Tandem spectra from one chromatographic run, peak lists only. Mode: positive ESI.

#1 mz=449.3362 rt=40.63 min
MZ 197.1302 | intensity 363
MZ 323.3564 | intensity 357
MZ 357.3910 | intensity 467
MZ 387.3721 | intensity 461
MZ 389.4709 | intensity 999
MZ 391.0127 | intensity 799
MZ 408.6797 | intensity 342
MZ 413.4761 | intensity 322
MZ 430.6978 | intensity 569
MZ 433.2033 | intensity 676

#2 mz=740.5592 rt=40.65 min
MZ 183.9968 | intensity 999
MZ 377.3494 | intensity 18
MZ 382.2707 | intensity 54
MZ 480.4791 | intensity 26
MZ 500.4172 | intensity 113
MZ 599.5632 | intensity 338
MZ 616.5795 | intensity 113
MZ 681.5475 | intensity 25
MZ 722.6400 | intensity 72
MZ 723.6160 | intensity 37

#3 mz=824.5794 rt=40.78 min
MZ 183.9955 | intensity 164
MZ 520.4536 | intensity 17
MZ 641.6058 | intensity 186
MZ 683.6884 | intensity 73
MZ 701.5757 | intensity 15
MZ 765.5383 | intensity 999
MZ 766.2812 | intensity 25
MZ 781.3749 | intensity 55
MZ 792.6427 | intensity 20
MZ 806.6507 | intensity 583

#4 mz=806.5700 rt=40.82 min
MZ 184.0415 | intensity 397
MZ 566.4886 | intensity 80
MZ 621.6912 | intensity 59
MZ 623.7070 | intensity 92
MZ 665.6459 | intensity 210
MZ 746.6664 | intensity 141
MZ 747.6022 | intensity 999
MZ 763.6383 | intensity 85
MZ 774.6699 | intensity 118
MZ 788.6459 | intensity 735

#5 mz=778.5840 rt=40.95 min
MZ 124.9994 | intensity 12
MZ 184.0731 | intensity 999
MZ 185.0767 | intensity 177
MZ 186.0776 | intensity 69
MZ 595.4692 | intensity 142
MZ 637.4799 | intensity 20
MZ 719.4612 | intensity 126
MZ 735.4552 | intensity 13
MZ 760.5729 | intensity 13

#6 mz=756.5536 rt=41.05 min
MZ 183.9917 | intensity 999
MZ 337.3207 | intensity 20
MZ 364.3279 | intensity 15
MZ 480.3853 | intensity 51
MZ 516.3640 | intensity 117
MZ 615.5574 | intensity 252
MZ 657.0660 | intensity 13
MZ 682.6226 | intensity 13
MZ 697.5934 | intensity 105
MZ 738.6960 | intensity 122

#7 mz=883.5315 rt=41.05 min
MZ 184.0731 | intensity 412
MZ 269.2263 | intensity 247
MZ 293.2258 | intensity 369
MZ 311.2365 | intensity 641
MZ 313.2733 | intensity 999
MZ 367.2615 | intensity 944
MZ 385.2724 | intensity 137
MZ 615.4944 | intensity 314
MZ 623.5024 | intensity 693
MZ 739.4922 | intensity 169

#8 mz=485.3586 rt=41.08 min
MZ 93.0682 | intensity 31
MZ 104.1017 | intensity 32
MZ 144.1016 | intensity 81
MZ 283.8735 | intensity 33
MZ 333.9082 | intensity 34
MZ 425.3625 | intensity 107
MZ 485.3599 | intensity 999

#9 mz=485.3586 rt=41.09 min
MZ 219.2446 | intensity 72
MZ 359.2708 | intensity 124
MZ 411.2958 | intensity 94
MZ 425.4285 | intensity 999
MZ 426.4464 | intensity 523
MZ 429.4778 | intensity 101
MZ 443.3315 | intensity 71
MZ 466.7625 | intensity 111
MZ 467.5096 | intensity 686
MZ 468.3895 | intensity 122

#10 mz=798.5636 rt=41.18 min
MZ 184.0104 | intensity 337
MZ 459.3723 | intensity 22
MZ 558.4424 | intensity 20
MZ 615.6324 | intensity 113
MZ 618.5529 | intensity 34
MZ 657.6638 | intensity 77
MZ 738.6113 | intensity 61
MZ 739.6377 | intensity 999
MZ 779.8365 | intensity 41
MZ 780.6707 | intensity 831

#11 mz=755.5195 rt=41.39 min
MZ 155.0102 | intensity 193
MZ 184.0729 | intensity 999
MZ 185.0768 | intensity 126
MZ 195.0029 | intensity 160
MZ 337.2731 | intensity 178
MZ 339.2879 | intensity 85
MZ 527.4815 | intensity 96
MZ 614.4860 | intensity 79
MZ 663.4706 | intensity 49
MZ 681.4866 | intensity 75

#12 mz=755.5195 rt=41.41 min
MZ 184.0137 | intensity 273
MZ 337.2898 | intensity 636
MZ 339.2837 | intensity 233
MZ 419.3051 | intensity 86
MZ 583.5665 | intensity 107
MZ 614.6672 | intensity 206
MZ 663.6533 | intensity 143
MZ 681.6245 | intensity 312
MZ 696.6188 | intensity 195
MZ 737.6567 | intensity 999

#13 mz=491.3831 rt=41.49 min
MZ 341.3598 | intensity 179
MZ 394.4443 | intensity 141
MZ 431.4041 | intensity 168
MZ 433.4467 | intensity 328
MZ 445.4761 | intensity 123
MZ 453.6799 | intensity 146
MZ 461.3817 | intensity 119
MZ 462.5121 | intensity 159
MZ 473.6762 | intensity 999
MZ 474.5681 | intensity 348

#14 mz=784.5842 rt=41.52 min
MZ 184.0231 | intensity 999
MZ 375.3022 | intensity 39
MZ 518.5660 | intensity 31
MZ 544.4285 | intensity 43
MZ 599.6627 | intensity 452
MZ 643.6757 | intensity 182
MZ 724.7125 | intensity 45
MZ 725.6887 | intensity 97
MZ 766.6887 | intensity 933
MZ 767.6292 | intensity 30

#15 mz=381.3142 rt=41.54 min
MZ 177.0743 | intensity 271
MZ 191.1841 | intensity 219
MZ 205.2588 | intensity 200
MZ 215.1871 | intensity 354
MZ 229.1440 | intensity 224
MZ 243.1672 | intensity 180
MZ 269.2135 | intensity 360
MZ 271.2288 | intensity 235
MZ 285.3459 | intensity 231
MZ 363.3567 | intensity 999

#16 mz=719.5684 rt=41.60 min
MZ 183.9819 | intensity 435
MZ 447.3690 | intensity 23
MZ 463.3778 | intensity 25
MZ 465.3415 | intensity 999
MZ 578.6034 | intensity 14
MZ 595.5704 | intensity 15
MZ 701.6124 | intensity 443
MZ 702.6627 | intensity 13

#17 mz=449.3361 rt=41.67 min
MZ 290.3440 | intensity 102
MZ 291.1762 | intensity 80
MZ 391.3347 | intensity 108
MZ 405.3741 | intensity 117
MZ 417.3696 | intensity 75
MZ 419.8913 | intensity 86
MZ 431.4112 | intensity 999
MZ 432.3278 | intensity 259
MZ 433.3144 | intensity 85
MZ 440.2947 | intensity 153

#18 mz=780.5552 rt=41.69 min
MZ 184.0550 | intensity 821
MZ 540.5029 | intensity 81
MZ 597.7098 | intensity 94
MZ 621.6068 | intensity 59
MZ 639.6522 | intensity 909
MZ 719.6804 | intensity 44
MZ 721.6268 | intensity 999
MZ 722.5797 | intensity 35
MZ 737.6051 | intensity 50
MZ 762.6208 | intensity 298

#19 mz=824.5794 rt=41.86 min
MZ 183.9922 | intensity 166
MZ 558.4667 | intensity 13
MZ 641.6086 | intensity 111
MZ 644.5979 | intensity 12
MZ 665.6185 | intensity 14
MZ 683.6794 | intensity 33
MZ 765.6080 | intensity 999
MZ 766.5840 | intensity 17
MZ 788.7614 | intensity 22
MZ 806.6857 | intensity 214

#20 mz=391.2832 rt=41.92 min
MZ 71.0946 | intensity 140
MZ 113.1222 | intensity 231
MZ 149.0087 | intensity 999
MZ 167.0239 | intensity 249
MZ 261.1208 | intensity 146
MZ 279.1908 | intensity 940
MZ 280.0521 | intensity 13
MZ 373.4603 | intensity 62

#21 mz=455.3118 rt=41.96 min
MZ 315.1276 | intensity 884
MZ 326.3579 | intensity 999
MZ 329.2641 | intensity 756
MZ 367.3242 | intensity 218
MZ 381.3837 | intensity 234
MZ 395.2855 | intensity 685
MZ 396.3026 | intensity 169
MZ 397.2121 | intensity 233
MZ 423.2739 | intensity 182
MZ 438.4727 | intensity 962

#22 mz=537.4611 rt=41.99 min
MZ 281.1471 | intensity 135
MZ 282.0282 | intensity 145
MZ 313.3491 | intensity 179
MZ 365.4148 | intensity 150
MZ 477.3998 | intensity 124
MZ 503.5916 | intensity 142
MZ 504.2208 | intensity 409
MZ 520.4080 | intensity 999
MZ 521.2811 | intensity 184
MZ 527.9291 | intensity 125

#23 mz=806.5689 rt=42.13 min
MZ 183.9808 | intensity 549
MZ 566.3853 | intensity 58
MZ 568.4017 | intensity 71
MZ 621.7465 | intensity 43
MZ 623.6504 | intensity 40
MZ 665.6033 | intensity 360
MZ 746.5853 | intensity 98
MZ 747.5883 | intensity 481
MZ 774.5585 | intensity 52
MZ 788.6237 | intensity 999

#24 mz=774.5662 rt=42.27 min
MZ 184.0315 | intensity 999
MZ 184.9630 | intensity 110
MZ 339.3860 | intensity 15
MZ 496.4543 | intensity 21
MZ 520.4684 | intensity 17
MZ 591.7354 | intensity 22
MZ 592.5527 | intensity 20
MZ 634.6890 | intensity 37
MZ 756.9480 | intensity 49
MZ 757.7155 | intensity 171

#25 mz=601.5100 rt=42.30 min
MZ 203.2609 | intensity 27
MZ 204.2079 | intensity 28
MZ 269.2440 | intensity 33
MZ 270.2798 | intensity 75
MZ 271.2860 | intensity 33
MZ 313.3151 | intensity 525
MZ 314.3296 | intensity 999
MZ 315.3314 | intensity 562
MZ 368.4016 | intensity 29
MZ 471.3416 | intensity 30

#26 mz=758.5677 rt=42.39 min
MZ 183.9617 | intensity 999
MZ 185.0512 | intensity 21
MZ 339.4190 | intensity 14
MZ 367.2385 | intensity 53
MZ 392.3326 | intensity 24
MZ 518.4807 | intensity 37
MZ 573.5687 | intensity 70
MZ 617.5557 | intensity 212
MZ 699.6610 | intensity 15
MZ 740.6649 | intensity 220

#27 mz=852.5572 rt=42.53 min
MZ 184.0675 | intensity 192
MZ 262.1181 | intensity 107
MZ 639.6002 | intensity 106
MZ 667.7796 | intensity 290
MZ 765.6535 | intensity 532
MZ 792.8621 | intensity 139
MZ 793.6782 | intensity 200
MZ 794.7343 | intensity 213
MZ 820.6979 | intensity 107
MZ 834.7695 | intensity 999

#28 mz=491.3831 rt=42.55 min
MZ 145.0151 | intensity 113
MZ 239.1463 | intensity 109
MZ 311.2311 | intensity 154
MZ 419.3250 | intensity 214
MZ 433.3607 | intensity 291
MZ 446.4763 | intensity 213
MZ 455.4677 | intensity 212
MZ 473.4645 | intensity 999
MZ 474.4796 | intensity 700
MZ 483.5272 | intensity 319

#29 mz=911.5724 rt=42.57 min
MZ 599.5969 | intensity 124
MZ 650.6157 | intensity 315
MZ 651.6659 | intensity 999
MZ 821.6332 | intensity 138
MZ 826.7731 | intensity 161
MZ 851.7352 | intensity 129
MZ 852.7510 | intensity 255
MZ 879.7089 | intensity 166
MZ 893.6944 | intensity 467
MZ 894.6558 | intensity 261

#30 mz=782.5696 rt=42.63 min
MZ 183.9854 | intensity 451
MZ 542.4737 | intensity 75
MZ 597.6454 | intensity 12
MZ 599.6266 | intensity 38
MZ 641.5926 | intensity 380
MZ 722.7666 | intensity 21
MZ 723.5824 | intensity 170
MZ 764.6545 | intensity 999
MZ 765.2708 | intensity 27

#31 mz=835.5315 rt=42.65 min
MZ 184.0379 | intensity 143
MZ 575.6749 | intensity 379
MZ 579.4758 | intensity 75
MZ 649.7293 | intensity 81
MZ 650.6518 | intensity 999
MZ 775.4846 | intensity 89
MZ 776.7849 | intensity 294
MZ 803.7603 | intensity 63
MZ 817.7969 | intensity 393
MZ 823.4726 | intensity 97

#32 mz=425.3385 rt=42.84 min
MZ 255.2005 | intensity 191
MZ 257.2335 | intensity 105
MZ 289.3033 | intensity 128
MZ 322.3721 | intensity 117
MZ 365.4386 | intensity 163
MZ 369.3022 | intensity 136
MZ 383.3770 | intensity 244
MZ 395.3549 | intensity 108
MZ 407.3720 | intensity 999
MZ 408.4018 | intensity 355

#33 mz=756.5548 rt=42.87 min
MZ 183.9820 | intensity 999
MZ 502.4221 | intensity 16
MZ 516.4617 | intensity 105
MZ 573.6176 | intensity 18
MZ 615.5967 | intensity 147
MZ 680.3057 | intensity 17
MZ 695.7696 | intensity 23
MZ 697.6902 | intensity 115
MZ 698.6315 | intensity 18
MZ 738.7135 | intensity 94

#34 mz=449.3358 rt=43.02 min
MZ 85.1027 | intensity 121
MZ 287.2740 | intensity 96
MZ 309.3289 | intensity 90
MZ 321.3683 | intensity 73
MZ 375.3947 | intensity 118
MZ 389.3909 | intensity 74
MZ 390.2040 | intensity 89
MZ 417.2732 | intensity 88
MZ 431.4822 | intensity 999
MZ 432.4899 | intensity 76

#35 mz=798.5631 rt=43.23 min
MZ 183.9987 | intensity 763
MZ 184.9250 | intensity 25
MZ 544.4541 | intensity 34
MZ 615.6890 | intensity 36
MZ 639.6811 | intensity 23
MZ 657.6464 | intensity 329
MZ 738.7336 | intensity 39
MZ 739.6307 | intensity 216
MZ 740.6517 | intensity 27
MZ 780.6757 | intensity 999

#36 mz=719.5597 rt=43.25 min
MZ 184.0207 | intensity 999
MZ 185.0164 | intensity 216
MZ 186.1295 | intensity 86
MZ 463.3733 | intensity 21
MZ 465.4657 | intensity 178
MZ 480.4598 | intensity 15
MZ 621.7273 | intensity 21
MZ 700.8772 | intensity 29
MZ 701.8071 | intensity 331
MZ 702.7998 | intensity 26

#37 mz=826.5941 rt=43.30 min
MZ 184.0457 | intensity 123
MZ 558.4524 | intensity 92
MZ 627.7704 | intensity 17
MZ 685.6842 | intensity 30
MZ 686.6554 | intensity 49
MZ 726.6044 | intensity 257
MZ 728.7072 | intensity 20
MZ 767.6816 | intensity 54
MZ 794.7323 | intensity 17
MZ 808.6705 | intensity 999

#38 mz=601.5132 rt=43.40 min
MZ 135.0216 | intensity 145
MZ 149.1682 | intensity 188
MZ 263.3104 | intensity 499
MZ 265.2498 | intensity 742
MZ 313.2749 | intensity 542
MZ 314.3358 | intensity 999
MZ 315.3772 | intensity 469
MZ 319.3017 | intensity 507
MZ 321.2975 | intensity 358
MZ 527.5795 | intensity 154

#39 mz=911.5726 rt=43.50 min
MZ 283.0439 | intensity 45
MZ 613.4260 | intensity 52
MZ 649.7913 | intensity 98
MZ 651.0004 | intensity 99
MZ 651.7560 | intensity 999
MZ 652.5190 | intensity 51
MZ 852.7216 | intensity 92
MZ 879.8204 | intensity 128
MZ 893.8144 | intensity 224
MZ 894.8070 | intensity 342

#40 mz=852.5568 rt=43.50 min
MZ 184.0730 | intensity 999
MZ 185.0766 | intensity 104
MZ 222.0137 | intensity 138
MZ 262.0507 | intensity 46
MZ 393.1419 | intensity 21
MZ 437.2044 | intensity 62
MZ 493.7459 | intensity 21
MZ 509.2054 | intensity 112
MZ 596.2240 | intensity 68
MZ 765.4422 | intensity 854

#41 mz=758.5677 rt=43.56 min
MZ 184.0014 | intensity 999
MZ 184.8858 | intensity 15
MZ 518.4910 | intensity 21
MZ 520.5101 | intensity 20
MZ 573.6614 | intensity 15
MZ 617.6286 | intensity 442
MZ 618.2748 | intensity 10
MZ 740.6683 | intensity 376

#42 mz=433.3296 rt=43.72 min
MZ 85.0740 | intensity 390
MZ 99.1093 | intensity 168
MZ 127.0110 | intensity 633
MZ 141.0370 | intensity 784
MZ 148.9749 | intensity 415
MZ 275.1455 | intensity 999
MZ 289.2407 | intensity 921
MZ 293.1604 | intensity 342
MZ 307.2024 | intensity 251
MZ 415.3779 | intensity 108

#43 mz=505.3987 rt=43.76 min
MZ 299.6859 | intensity 78
MZ 337.3185 | intensity 78
MZ 445.5213 | intensity 118
MZ 446.4928 | intensity 91
MZ 447.3843 | intensity 151
MZ 449.3476 | intensity 115
MZ 459.5280 | intensity 108
MZ 487.5487 | intensity 999
MZ 488.5197 | intensity 238
MZ 497.1471 | intensity 381

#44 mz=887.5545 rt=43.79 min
MZ 184.0726 | intensity 334
MZ 269.2252 | intensity 78
MZ 339.2893 | intensity 118
MZ 340.2921 | intensity 172
MZ 341.2980 | intensity 81
MZ 344.2661 | intensity 99
MZ 575.5016 | intensity 104
MZ 625.5134 | intensity 148
MZ 626.5212 | intensity 228
MZ 627.5251 | intensity 999

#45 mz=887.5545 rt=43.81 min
MZ 270.2493 | intensity 41
MZ 339.3094 | intensity 29
MZ 344.3607 | intensity 32
MZ 624.6214 | intensity 44
MZ 625.6632 | intensity 170
MZ 626.6249 | intensity 341
MZ 627.6287 | intensity 999
MZ 702.6656 | intensity 41
MZ 855.7495 | intensity 52
MZ 869.7090 | intensity 65

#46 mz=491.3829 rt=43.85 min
MZ 345.3321 | intensity 43
MZ 417.5048 | intensity 59
MZ 427.3559 | intensity 163
MZ 430.4951 | intensity 43
MZ 431.4699 | intensity 94
MZ 446.4149 | intensity 83
MZ 459.4966 | intensity 999
MZ 473.4741 | intensity 534
MZ 474.3282 | intensity 125
MZ 482.8421 | intensity 76

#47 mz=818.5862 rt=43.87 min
MZ 183.9960 | intensity 308
MZ 633.6978 | intensity 99
MZ 646.6509 | intensity 345
MZ 677.7276 | intensity 124
MZ 678.7108 | intensity 77
MZ 718.7631 | intensity 101
MZ 759.7338 | intensity 54
MZ 782.7863 | intensity 80
MZ 784.6920 | intensity 216
MZ 800.7163 | intensity 999

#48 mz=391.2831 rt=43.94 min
MZ 71.0486 | intensity 119
MZ 113.0290 | intensity 261
MZ 148.9612 | intensity 910
MZ 166.9808 | intensity 281
MZ 167.8911 | intensity 13
MZ 261.1469 | intensity 97
MZ 279.1223 | intensity 999
MZ 279.8379 | intensity 14
MZ 373.3941 | intensity 34
MZ 374.3648 | intensity 13

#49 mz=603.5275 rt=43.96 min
MZ 263.1974 | intensity 819
MZ 264.2128 | intensity 575
MZ 265.2193 | intensity 935
MZ 266.2638 | intensity 692
MZ 267.2632 | intensity 385
MZ 319.2350 | intensity 999
MZ 320.2672 | intensity 623
MZ 321.2491 | intensity 378
MZ 529.5317 | intensity 367
MZ 585.5594 | intensity 284

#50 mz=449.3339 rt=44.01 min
MZ 85.0501 | intensity 619
MZ 86.1211 | intensity 249
MZ 99.1140 | intensity 429
MZ 141.0846 | intensity 865
MZ 142.1042 | intensity 650
MZ 290.2482 | intensity 334
MZ 291.3120 | intensity 531
MZ 308.2362 | intensity 632
MZ 309.1991 | intensity 999
MZ 431.4449 | intensity 824

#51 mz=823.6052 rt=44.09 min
MZ 123.1166 | intensity 101
MZ 184.0730 | intensity 152
MZ 202.1073 | intensity 95
MZ 283.2628 | intensity 53
MZ 284.1852 | intensity 176
MZ 340.3206 | intensity 999
MZ 366.3364 | intensity 55
MZ 402.2114 | intensity 99
MZ 623.4981 | intensity 356
MZ 823.6036 | intensity 424

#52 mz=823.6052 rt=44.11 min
MZ 283.2471 | intensity 84
MZ 284.1564 | intensity 179
MZ 340.3402 | intensity 695
MZ 402.2354 | intensity 174
MZ 567.4447 | intensity 79
MZ 583.5312 | intensity 60
MZ 623.5688 | intensity 999
MZ 705.6467 | intensity 169
MZ 723.6509 | intensity 157
MZ 764.6921 | intensity 47

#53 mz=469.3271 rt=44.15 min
MZ 269.3392 | intensity 65
MZ 329.2341 | intensity 999
MZ 330.2769 | intensity 175
MZ 409.3571 | intensity 113
MZ 411.1084 | intensity 63
MZ 427.4692 | intensity 89
MZ 434.3967 | intensity 37
MZ 451.4052 | intensity 291
MZ 452.4884 | intensity 288
MZ 460.0668 | intensity 42

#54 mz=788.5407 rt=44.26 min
MZ 184.0343 | intensity 999
MZ 184.9714 | intensity 52
MZ 518.4449 | intensity 48
MZ 603.6914 | intensity 199
MZ 647.6656 | intensity 74
MZ 729.6873 | intensity 49
MZ 745.6971 | intensity 23
MZ 756.7737 | intensity 26
MZ 770.7292 | intensity 529
MZ 771.7856 | intensity 27

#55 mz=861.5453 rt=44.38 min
MZ 579.3674 | intensity 105
MZ 581.4899 | intensity 81
MZ 601.6253 | intensity 999
MZ 675.8138 | intensity 57
MZ 676.6353 | intensity 775
MZ 759.6921 | intensity 57
MZ 803.7120 | intensity 69
MZ 811.8867 | intensity 69
MZ 825.4971 | intensity 61
MZ 843.6016 | intensity 318

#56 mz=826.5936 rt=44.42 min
MZ 184.0145 | intensity 525
MZ 558.4584 | intensity 53
MZ 643.8012 | intensity 20
MZ 685.7288 | intensity 27
MZ 686.6789 | intensity 23
MZ 766.6242 | intensity 27
MZ 767.6625 | intensity 149
MZ 794.6857 | intensity 35
MZ 808.7391 | intensity 999
MZ 809.5641 | intensity 23

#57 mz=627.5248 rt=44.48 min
MZ 203.1474 | intensity 40
MZ 204.2125 | intensity 25
MZ 269.2551 | intensity 75
MZ 270.2621 | intensity 46
MZ 271.3036 | intensity 24
MZ 339.3449 | intensity 447
MZ 340.3529 | intensity 894
MZ 341.3483 | intensity 999
MZ 343.2906 | intensity 18
MZ 395.4775 | intensity 18

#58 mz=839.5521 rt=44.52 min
MZ 184.0341 | intensity 125
MZ 544.5503 | intensity 61
MZ 545.3758 | intensity 173
MZ 576.7151 | intensity 61
MZ 653.8202 | intensity 80
MZ 654.7329 | intensity 475
MZ 779.6957 | intensity 68
MZ 780.7247 | intensity 245
MZ 807.6879 | intensity 125
MZ 821.7283 | intensity 999

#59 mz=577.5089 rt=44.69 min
MZ 163.1276 | intensity 283
MZ 239.2496 | intensity 634
MZ 240.2597 | intensity 567
MZ 245.2261 | intensity 228
MZ 263.2705 | intensity 814
MZ 264.2703 | intensity 999
MZ 265.2574 | intensity 333
MZ 319.3247 | intensity 740
MZ 320.3358 | intensity 984
MZ 321.3491 | intensity 316

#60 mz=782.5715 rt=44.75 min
MZ 183.9831 | intensity 570
MZ 207.9363 | intensity 23
MZ 542.3743 | intensity 50
MZ 544.4301 | intensity 145
MZ 599.7269 | intensity 23
MZ 641.6016 | intensity 623
MZ 695.5762 | intensity 32
MZ 697.7276 | intensity 31
MZ 723.6066 | intensity 140
MZ 764.6444 | intensity 999

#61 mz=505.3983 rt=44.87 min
MZ 335.2191 | intensity 362
MZ 432.0336 | intensity 344
MZ 447.3771 | intensity 487
MZ 449.4320 | intensity 339
MZ 452.6876 | intensity 387
MZ 469.4679 | intensity 809
MZ 477.6571 | intensity 310
MZ 487.5537 | intensity 999
MZ 488.2374 | intensity 916
MZ 488.9219 | intensity 678

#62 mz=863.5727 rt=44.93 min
MZ 183.9447 | intensity 328
MZ 600.6673 | intensity 784
MZ 603.7838 | intensity 531
MZ 678.8484 | intensity 870
MZ 709.4830 | intensity 187
MZ 775.8029 | intensity 241
MZ 803.9952 | intensity 421
MZ 804.8391 | intensity 207
MZ 831.6925 | intensity 419
MZ 845.6537 | intensity 999

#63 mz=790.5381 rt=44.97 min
MZ 184.0044 | intensity 124
MZ 184.9927 | intensity 14
MZ 291.2594 | intensity 15
MZ 341.3075 | intensity 68
MZ 365.3126 | intensity 47
MZ 496.4149 | intensity 36
MZ 605.6542 | intensity 229
MZ 649.6087 | intensity 999
MZ 747.6217 | intensity 19
MZ 772.6370 | intensity 193

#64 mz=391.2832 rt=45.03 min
MZ 71.0755 | intensity 100
MZ 113.1473 | intensity 259
MZ 148.9996 | intensity 999
MZ 166.9635 | intensity 234
MZ 195.2123 | intensity 13
MZ 261.0807 | intensity 116
MZ 278.3381 | intensity 24
MZ 279.1728 | intensity 864
MZ 279.8046 | intensity 25
MZ 382.3672 | intensity 23

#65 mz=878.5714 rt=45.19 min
MZ 184.1230 | intensity 292
MZ 577.7015 | intensity 300
MZ 579.6858 | intensity 403
MZ 596.3157 | intensity 283
MZ 605.6448 | intensity 689
MZ 695.6092 | intensity 249
MZ 791.5623 | intensity 999
MZ 819.6462 | intensity 612
MZ 860.8494 | intensity 831
MZ 861.8237 | intensity 293

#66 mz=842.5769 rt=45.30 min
MZ 184.0838 | intensity 427
MZ 500.5944 | intensity 131
MZ 622.6122 | intensity 525
MZ 657.7950 | intensity 241
MZ 662.5641 | intensity 329
MZ 782.9778 | intensity 124
MZ 783.7204 | intensity 274
MZ 806.7067 | intensity 124
MZ 824.7372 | intensity 999
MZ 825.5288 | intensity 154

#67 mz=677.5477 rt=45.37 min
MZ 124.9996 | intensity 26
MZ 184.0730 | intensity 999
MZ 185.0766 | intensity 290
MZ 186.0774 | intensity 133

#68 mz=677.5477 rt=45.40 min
MZ 184.0059 | intensity 999
MZ 184.9988 | intensity 329
MZ 185.9976 | intensity 152
MZ 658.6209 | intensity 13
MZ 659.6573 | intensity 167

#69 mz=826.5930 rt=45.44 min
MZ 184.0624 | intensity 822
MZ 185.1266 | intensity 36
MZ 186.0926 | intensity 21
MZ 558.5708 | intensity 36
MZ 643.7230 | intensity 42
MZ 685.7795 | intensity 40
MZ 686.6476 | intensity 103
MZ 766.8015 | intensity 62
MZ 767.7083 | intensity 339
MZ 808.7457 | intensity 999

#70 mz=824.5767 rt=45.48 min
MZ 184.0185 | intensity 463
MZ 540.5685 | intensity 22
MZ 625.8414 | intensity 22
MZ 639.4526 | intensity 34
MZ 641.6909 | intensity 86
MZ 683.6791 | intensity 48
MZ 723.2500 | intensity 20
MZ 764.7172 | intensity 75
MZ 765.6662 | intensity 999
MZ 806.7360 | intensity 349

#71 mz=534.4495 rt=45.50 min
MZ 387.4401 | intensity 70
MZ 443.4016 | intensity 95
MZ 447.5061 | intensity 106
MZ 458.4906 | intensity 74
MZ 471.5466 | intensity 101
MZ 476.5173 | intensity 76
MZ 516.4794 | intensity 999
MZ 517.5377 | intensity 416
MZ 525.4482 | intensity 90
MZ 526.3389 | intensity 125

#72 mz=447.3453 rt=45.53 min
MZ 85.0703 | intensity 323
MZ 99.0514 | intensity 265
MZ 141.0662 | intensity 999
MZ 141.9081 | intensity 10
MZ 148.9773 | intensity 62
MZ 167.0223 | intensity 22
MZ 286.9677 | intensity 15
MZ 287.8509 | intensity 36
MZ 289.1542 | intensity 954
MZ 307.2221 | intensity 497

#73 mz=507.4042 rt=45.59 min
MZ 123.0464 | intensity 158
MZ 250.2782 | intensity 276
MZ 253.0762 | intensity 171
MZ 271.1170 | intensity 160
MZ 399.8444 | intensity 161
MZ 447.3551 | intensity 296
MZ 448.4120 | intensity 240
MZ 489.5217 | intensity 999
MZ 490.8016 | intensity 240
MZ 498.9142 | intensity 241

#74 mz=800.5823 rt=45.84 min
MZ 184.0298 | intensity 999
MZ 601.7427 | intensity 54
MZ 617.6287 | intensity 68
MZ 641.6786 | intensity 44
MZ 659.6950 | intensity 81
MZ 682.5675 | intensity 48
MZ 741.6323 | intensity 214
MZ 764.7961 | intensity 45
MZ 781.7647 | intensity 38
MZ 782.7237 | intensity 382

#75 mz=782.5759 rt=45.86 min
MZ 183.9944 | intensity 188
MZ 341.3437 | intensity 19
MZ 544.5430 | intensity 16
MZ 559.5342 | intensity 119
MZ 599.7081 | intensity 16
MZ 641.6065 | intensity 999
MZ 682.5635 | intensity 33
MZ 722.7140 | intensity 20
MZ 723.6061 | intensity 88
MZ 764.6512 | intensity 179

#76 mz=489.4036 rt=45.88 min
MZ 341.3813 | intensity 104
MZ 413.2701 | intensity 74
MZ 428.5201 | intensity 999
MZ 430.3409 | intensity 84
MZ 431.4855 | intensity 787
MZ 444.1709 | intensity 71
MZ 447.4650 | intensity 123
MZ 471.3838 | intensity 391
MZ 472.5247 | intensity 334
MZ 481.2095 | intensity 236

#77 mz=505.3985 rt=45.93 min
MZ 255.2694 | intensity 114
MZ 277.2013 | intensity 124
MZ 361.4342 | intensity 310
MZ 391.8569 | intensity 141
MZ 434.2728 | intensity 138
MZ 455.4743 | intensity 143
MZ 461.5220 | intensity 144
MZ 469.7752 | intensity 139
MZ 487.6987 | intensity 999
MZ 496.5265 | intensity 230

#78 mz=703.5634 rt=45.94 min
MZ 184.0157 | intensity 999
MZ 184.9848 | intensity 268
MZ 185.9749 | intensity 90
MZ 684.6714 | intensity 49
MZ 685.6572 | intensity 115

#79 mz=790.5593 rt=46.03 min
MZ 183.9820 | intensity 326
MZ 341.3201 | intensity 76
MZ 365.3636 | intensity 31
MZ 399.3056 | intensity 28
MZ 605.6918 | intensity 421
MZ 649.5961 | intensity 999
MZ 731.6555 | intensity 96
MZ 746.9295 | intensity 25
MZ 747.7666 | intensity 23
MZ 772.7103 | intensity 183

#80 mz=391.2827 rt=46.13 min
MZ 113.0537 | intensity 176
MZ 148.9872 | intensity 999
MZ 166.9843 | intensity 225
MZ 261.0908 | intensity 125
MZ 263.2829 | intensity 11
MZ 279.1535 | intensity 925
MZ 279.9009 | intensity 10
MZ 362.4288 | intensity 85

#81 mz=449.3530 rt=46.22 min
MZ 100.0674 | intensity 155
MZ 141.0781 | intensity 924
MZ 142.0723 | intensity 708
MZ 143.0902 | intensity 173
MZ 289.3189 | intensity 397
MZ 290.2225 | intensity 878
MZ 291.2126 | intensity 999
MZ 308.2137 | intensity 223
MZ 309.3023 | intensity 257
MZ 431.4878 | intensity 111

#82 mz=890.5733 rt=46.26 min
MZ 591.7802 | intensity 277
MZ 630.7285 | intensity 330
MZ 705.6843 | intensity 341
MZ 759.7414 | intensity 347
MZ 830.8199 | intensity 470
MZ 831.7830 | intensity 412
MZ 855.9630 | intensity 255
MZ 872.8118 | intensity 999
MZ 873.6069 | intensity 325
MZ 878.5484 | intensity 279

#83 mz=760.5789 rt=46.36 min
MZ 183.9839 | intensity 728
MZ 185.0620 | intensity 29
MZ 504.4532 | intensity 15
MZ 520.5432 | intensity 14
MZ 522.5101 | intensity 14
MZ 575.5931 | intensity 999
MZ 619.5698 | intensity 75
MZ 662.6049 | intensity 11
MZ 741.7145 | intensity 12
MZ 742.6413 | intensity 129

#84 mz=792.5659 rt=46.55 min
MZ 184.0256 | intensity 95
MZ 310.2985 | intensity 169
MZ 367.3829 | intensity 17
MZ 385.3285 | intensity 999
MZ 408.3057 | intensity 134
MZ 607.6928 | intensity 44
MZ 651.6234 | intensity 357
MZ 694.6682 | intensity 13
MZ 733.6500 | intensity 33
MZ 774.6595 | intensity 167

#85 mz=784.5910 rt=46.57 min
MZ 184.0074 | intensity 999
MZ 546.5245 | intensity 71
MZ 599.5837 | intensity 899
MZ 642.6985 | intensity 53
MZ 643.6252 | intensity 676
MZ 665.5563 | intensity 46
MZ 724.4819 | intensity 238
MZ 725.5754 | intensity 331
MZ 726.5529 | intensity 51
MZ 766.6908 | intensity 318

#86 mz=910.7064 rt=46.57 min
MZ 184.0730 | intensity 156
MZ 203.0522 | intensity 30
MZ 217.1580 | intensity 21
MZ 265.0105 | intensity 35
MZ 283.0188 | intensity 999
MZ 284.0224 | intensity 156
MZ 343.1947 | intensity 35
MZ 628.5370 | intensity 177
MZ 650.5231 | intensity 51
MZ 781.4760 | intensity 23

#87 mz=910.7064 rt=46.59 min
MZ 283.0630 | intensity 493
MZ 283.9805 | intensity 178
MZ 628.7479 | intensity 244
MZ 649.7584 | intensity 181
MZ 650.7241 | intensity 999
MZ 651.6834 | intensity 338
MZ 725.7701 | intensity 560
MZ 850.6491 | intensity 158
MZ 851.6529 | intensity 104
MZ 892.8063 | intensity 131

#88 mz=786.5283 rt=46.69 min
MZ 183.9903 | intensity 165
MZ 518.3890 | intensity 19
MZ 601.6194 | intensity 999
MZ 644.8362 | intensity 10
MZ 645.5914 | intensity 372
MZ 688.6215 | intensity 14
MZ 726.6149 | intensity 18
MZ 727.5578 | intensity 14
MZ 768.6996 | intensity 80

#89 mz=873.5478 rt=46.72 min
MZ 343.3674 | intensity 116
MZ 551.6553 | intensity 28
MZ 613.6628 | intensity 999
MZ 630.7330 | intensity 29
MZ 634.6645 | intensity 26
MZ 688.8497 | intensity 33
MZ 787.5878 | intensity 30
MZ 814.8221 | intensity 57
MZ 855.6079 | intensity 106
MZ 856.9730 | intensity 26

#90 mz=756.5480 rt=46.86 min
MZ 183.9808 | intensity 999
MZ 185.0101 | intensity 105
MZ 186.0904 | intensity 43
MZ 502.5977 | intensity 27
MZ 597.6143 | intensity 22
MZ 601.6800 | intensity 21
MZ 615.5697 | intensity 187
MZ 695.5966 | intensity 31
MZ 697.6885 | intensity 94
MZ 738.6390 | intensity 88

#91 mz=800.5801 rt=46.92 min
MZ 183.9722 | intensity 999
MZ 496.4453 | intensity 82
MZ 522.5078 | intensity 42
MZ 524.5342 | intensity 30
MZ 601.7562 | intensity 34
MZ 659.6371 | intensity 79
MZ 740.6159 | intensity 32
MZ 741.6151 | intensity 124
MZ 781.7605 | intensity 35
MZ 782.6566 | intensity 304

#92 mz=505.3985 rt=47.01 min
MZ 238.0815 | intensity 369
MZ 379.7817 | intensity 454
MZ 445.2288 | intensity 286
MZ 447.4344 | intensity 825
MZ 459.9763 | intensity 611
MZ 460.7024 | intensity 308
MZ 469.5323 | intensity 573
MZ 487.5506 | intensity 999
MZ 488.5684 | intensity 321
MZ 497.1284 | intensity 392

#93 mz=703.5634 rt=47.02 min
MZ 183.9764 | intensity 999
MZ 184.9994 | intensity 253
MZ 185.9985 | intensity 80
MZ 684.7001 | intensity 55
MZ 685.6824 | intensity 116

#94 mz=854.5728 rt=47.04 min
MZ 184.0787 | intensity 406
MZ 568.4568 | intensity 198
MZ 669.7029 | intensity 160
MZ 713.5497 | intensity 140
MZ 767.5589 | intensity 296
MZ 794.8026 | intensity 146
MZ 795.6254 | intensity 456
MZ 796.7520 | intensity 146
MZ 822.8502 | intensity 183
MZ 836.8387 | intensity 999

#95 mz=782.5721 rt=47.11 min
MZ 184.0380 | intensity 623
MZ 519.5695 | intensity 64
MZ 542.4974 | intensity 26
MZ 599.6846 | intensity 34
MZ 641.6516 | intensity 999
MZ 642.3028 | intensity 25
MZ 722.7075 | intensity 36
MZ 723.6606 | intensity 146
MZ 724.6260 | intensity 36
MZ 764.6884 | intensity 340

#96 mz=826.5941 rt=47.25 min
MZ 183.9785 | intensity 146
MZ 558.3767 | intensity 14
MZ 621.6415 | intensity 15
MZ 641.7810 | intensity 31
MZ 643.5923 | intensity 254
MZ 685.7933 | intensity 19
MZ 766.7780 | intensity 71
MZ 767.5776 | intensity 999
MZ 790.7293 | intensity 14
MZ 808.7221 | intensity 592

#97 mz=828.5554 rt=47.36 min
MZ 184.0099 | intensity 999
MZ 221.9783 | intensity 423
MZ 588.4699 | intensity 78
MZ 629.6771 | intensity 85
MZ 645.6429 | intensity 110
MZ 727.5621 | intensity 707
MZ 768.6689 | intensity 84
MZ 769.6805 | intensity 385
MZ 796.5957 | intensity 86
MZ 810.7173 | intensity 296

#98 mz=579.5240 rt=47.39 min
MZ 135.0091 | intensity 104
MZ 239.2677 | intensity 561
MZ 240.2840 | intensity 470
MZ 247.2638 | intensity 222
MZ 248.2621 | intensity 210
MZ 265.2856 | intensity 976
MZ 266.2953 | intensity 999
MZ 267.3237 | intensity 126
MZ 321.3518 | intensity 188
MZ 322.3482 | intensity 320

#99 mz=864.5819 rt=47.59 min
MZ 258.0799 | intensity 494
MZ 568.4447 | intensity 785
MZ 607.6940 | intensity 783
MZ 678.7131 | intensity 209
MZ 679.7737 | intensity 999
MZ 763.5323 | intensity 201
MZ 805.7817 | intensity 247
MZ 806.8144 | intensity 238
MZ 832.7720 | intensity 210
MZ 846.7493 | intensity 368

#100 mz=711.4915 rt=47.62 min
MZ 105.0701 | intensity 85
MZ 146.9809 | intensity 65
MZ 184.0729 | intensity 999
MZ 185.0767 | intensity 175
MZ 186.0775 | intensity 47
MZ 195.0890 | intensity 47
MZ 340.3209 | intensity 157
MZ 528.4748 | intensity 496
MZ 652.4686 | intensity 205
MZ 670.5493 | intensity 48

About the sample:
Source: Papio anubis
Mass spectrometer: LTQ Orbitrap Velos (Thermo Scientific)
Sample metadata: material: fetal cardiac tissue
Project: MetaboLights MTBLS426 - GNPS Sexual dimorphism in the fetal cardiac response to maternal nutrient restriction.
